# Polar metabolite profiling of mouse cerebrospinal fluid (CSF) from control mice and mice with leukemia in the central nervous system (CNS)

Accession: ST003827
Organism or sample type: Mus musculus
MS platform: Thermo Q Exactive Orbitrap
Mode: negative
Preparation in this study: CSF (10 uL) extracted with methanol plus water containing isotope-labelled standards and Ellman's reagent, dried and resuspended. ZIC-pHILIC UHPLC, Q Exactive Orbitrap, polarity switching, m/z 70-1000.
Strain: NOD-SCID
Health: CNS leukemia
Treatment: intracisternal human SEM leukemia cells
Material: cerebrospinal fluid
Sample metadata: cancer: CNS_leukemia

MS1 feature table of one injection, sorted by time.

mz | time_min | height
127.004 | 16.89 | 9.1e5
219.969 | 17.02 | 8.5e5
96.988 | 17.05 | 3.6e6
129.019 | 17.05 | 3.3e6
288.888 | 17.05 | 8.2e5
157.012 | 17.05 | 7.6e5
101.989 | 17.05 | 5.2e5
246.898 | 17.07 | 2.3e6
140.934 | 17.07 | 7.5e5
259.961 | 17.07 | 4.1e5
286.891 | 17.10 | 2.8e6
180.926 | 17.10 | 2.8e6
392.855 | 17.10 | 1.5e6
228.920 | 17.10 | 1.4e6
220.919 | 17.10 | 1.1e6
248.895 | 17.10 | 8.4e5
498.819 | 17.10 | 7.0e5
74.962 | 17.10 | 6.0e5
394.853 | 17.10 | 5.6e5
127.001 | 17.10 | 4.4e5
228.947 | 17.10 | 4.3e5
124.002 | 17.13 | 2.8e6
352.863 | 17.13 | 2.2e6
182.923 | 17.13 | 9.4e5
228.941 | 17.13 | 7.1e5
100.987 | 17.13 | 6.9e5
188.956 | 17.13 | 6.3e5
222.916 | 17.13 | 4.0e5
269.928 | 17.15 | 1.7e6
82.975 | 17.15 | 6.7e5
802.746 | 17.18 | 2.1e6
458.827 | 17.18 | 1.1e6
134.973 | 17.18 | 9.4e5
909.714 | 17.18 | 6.9e5
183.984 | 17.18 | 6.1e5
454.352 | 17.18 | 5.6e5
661.774 | 17.18 | 5.6e5
102.990 | 17.18 | 5.5e5
188.931 | 17.18 | 5.0e5
313.918 | 17.18 | 4.3e5
272.922 | 17.20 | 4.5e6
401.370 | 17.20 | 4.1e6
348.388 | 17.20 | 4.0e6
507.836 | 17.20 | 2.5e6
613.301 | 17.20 | 1.8e6
983.677 | 17.20 | 1.7e6
696.779 | 17.20 | 1.0e6
878.215 | 17.20 | 1.0e6
230.948 | 17.20 | 9.5e5
190.944 | 17.20 | 9.3e5
548.829 | 17.20 | 9.2e5
754.087 | 17.20 | 8.9e5
168.962 | 17.20 | 7.5e5
387.879 | 17.20 | 7.0e5
860.386 | 17.20 | 5.4e5
855.730 | 17.20 | 5.1e5
527.330 | 17.20 | 4.5e5
564.792 | 17.20 | 4.3e5
237.932 | 17.20 | 4.3e5
268.940 | 17.20 | 3.9e5
633.297 | 17.22 | 1.4e6
844.727 | 17.23 | 5.0e6
877.713 | 17.23 | 3.8e6
758.759 | 17.23 | 3.8e6
441.865 | 17.23 | 3.2e6
950.692 | 17.23 | 2.2e6
686.281 | 17.23 | 1.8e6
970.687 | 17.23 | 1.7e6
792.245 | 17.23 | 1.3e6
845.229 | 17.23 | 1.0e6
82.975 | 17.23 | 6.6e5
655.292 | 17.23 | 4.2e5
315.402 | 17.23 | 4.1e5
453.851 | 17.26 | 4.0e6
484.851 | 17.26 | 3.9e6
296.920 | 17.26 | 2.9e6
362.892 | 17.26 | 2.8e6
402.885 | 17.26 | 2.0e6
228.923 | 17.26 | 1.5e6
162.953 | 17.26 | 1.5e6
468.856 | 17.26 | 1.4e6
270.929 | 17.26 | 1.2e6
860.051 | 17.26 | 1.0e6
378.887 | 17.26 | 9.8e5
895.373 | 17.26 | 9.2e5
931.195 | 17.26 | 9.1e5
91.639 | 17.26 | 8.9e5
84.991 | 17.26 | 8.4e5
767.419 | 17.26 | 8.0e5
100.987 | 17.26 | 7.6e5
162.951 | 17.26 | 5.3e5
508.850 | 17.26 | 5.2e5
917.704 | 17.26 | 4.8e5
402.372 | 17.26 | 4.2e5
103.411 | 17.26 | 4.1e5
81.015 | 17.26 | 3.9e5
368.384 | 17.28 | 4.1e6
560.318 | 17.28 | 1.6e6
666.784 | 17.28 | 1.3e6
614.803 | 17.28 | 1.2e6
580.314 | 17.28 | 6.7e5
579.812 | 17.28 | 4.5e6
908.712 | 17.28 | 4.2e6
897.708 | 17.28 | 3.7e6
526.829 | 17.28 | 2.6e6
547.828 | 17.28 | 1.7e6
739.262 | 17.28 | 1.6e6
205.966 | 17.28 | 1.3e6
772.250 | 17.28 | 1.3e6
866.723 | 17.28 | 1.3e6
838.062 | 17.28 | 1.2e6
508.835 | 17.28 | 1.2e6
873.383 | 17.28 | 1.1e6
789.408 | 17.28 | 1.1e6
161.976 | 17.28 | 1.1e6
845.730 | 17.28 | 1.1e6
760.757 | 17.28 | 1.0e6
156.955 | 17.28 | 8.7e5
749.766 | 17.28 | 8.6e5
377.903 | 17.28 | 8.0e5
813.738 | 17.28 | 7.8e5
732.095 | 17.28 | 7.5e5
204.971 | 17.28 | 7.5e5
574.821 | 17.28 | 6.5e5
91.638 | 17.28 | 6.3e5
354.860 | 17.28 | 6.3e5
103.413 | 17.28 | 6.2e5
185.976 | 17.28 | 5.5e5
124.972 | 17.28 | 5.3e5
79.865 | 17.28 | 5.0e5
984.177 | 17.28 | 4.9e5
752.761 | 17.28 | 4.4e5
225.969 | 17.28 | 4.1e5
139.994 | 17.28 | 3.9e5
613.803 | 17.31 | 3.3e6
271.938 | 17.31 | 1.5e6
692.786 | 17.31 | 1.2e6
257.982 | 17.31 | 1.2e6
150.963 | 17.31 | 1.1e6
311.930 | 17.31 | 1.1e6
389.878 | 17.31 | 6.6e5
586.819 | 17.31 | 5.2e5
417.895 | 17.31 | 4.8e5
699.777 | 17.31 | 4.5e5
480.854 | 17.33 | 4.4e6
256.927 | 17.33 | 3.1e6
164.964 | 17.34 | 1.9e6
165.973 | 17.34 | 1.4e6
295.405 | 17.34 | 1.2e6
400.847 | 17.34 | 1.1e6
898.210 | 17.34 | 6.8e5
817.401 | 17.34 | 5.1e5
402.873 | 17.36 | 2.6e6
864.723 | 17.36 | 2.6e6
368.885 | 17.36 | 2.4e6
666.283 | 17.36 | 1.9e6
228.944 | 17.36 | 1.2e6
100.002 | 17.36 | 1.1e6
707.774 | 17.36 | 1.0e6
683.444 | 17.36 | 1.0e6
400.896 | 17.36 | 9.6e5
825.231 | 17.36 | 9.2e5
334.918 | 17.36 | 8.2e5
356.905 | 17.36 | 6.7e5
601.807 | 17.36 | 6.7e5
343.897 | 17.36 | 6.5e5
895.707 | 17.36 | 5.8e5
334.913 | 17.36 | 5.0e5
420.865 | 17.36 | 4.7e5
400.834 | 17.36 | 4.6e5
284.958 | 17.36 | 4.2e5
400.891 | 17.36 | 4.2e5
759.761 | 17.36 | 4.0e5
858.726 | 17.36 | 3.9e5
277.925 | 17.38 | 9.7e5
633.798 | 17.38 | 8.5e5
719.266 | 17.39 | 1.3e6
246.942 | 17.39 | 9.8e5
171.960 | 17.39 | 7.2e5
270.943 | 17.39 | 6.4e5
416.900 | 17.39 | 4.6e5
442.865 | 17.42 | 1.9e6
162.966 | 17.42 | 1.0e6
294.887 | 17.42 | 7.7e5
168.973 | 17.42 | 4.8e5
162.905 | 17.42 | 4.3e5
96.988 | 17.44 | 4.7e6
190.955 | 17.44 | 3.8e6
162.954 | 17.44 | 1.4e6
167.961 | 17.44 | 1.1e6
335.398 | 17.44 | 7.8e5
123.971 | 17.44 | 6.9e5
101.989 | 17.44 | 6.8e5
356.905 | 17.44 | 5.9e5
188.930 | 17.44 | 5.0e5
245.958 | 17.44 | 4.4e5
189.943 | 17.47 | 1.9e6
257.982 | 17.47 | 1.2e6
799.731 | 17.50 | 9.1e5
590.816 | 17.50 | 8.6e5
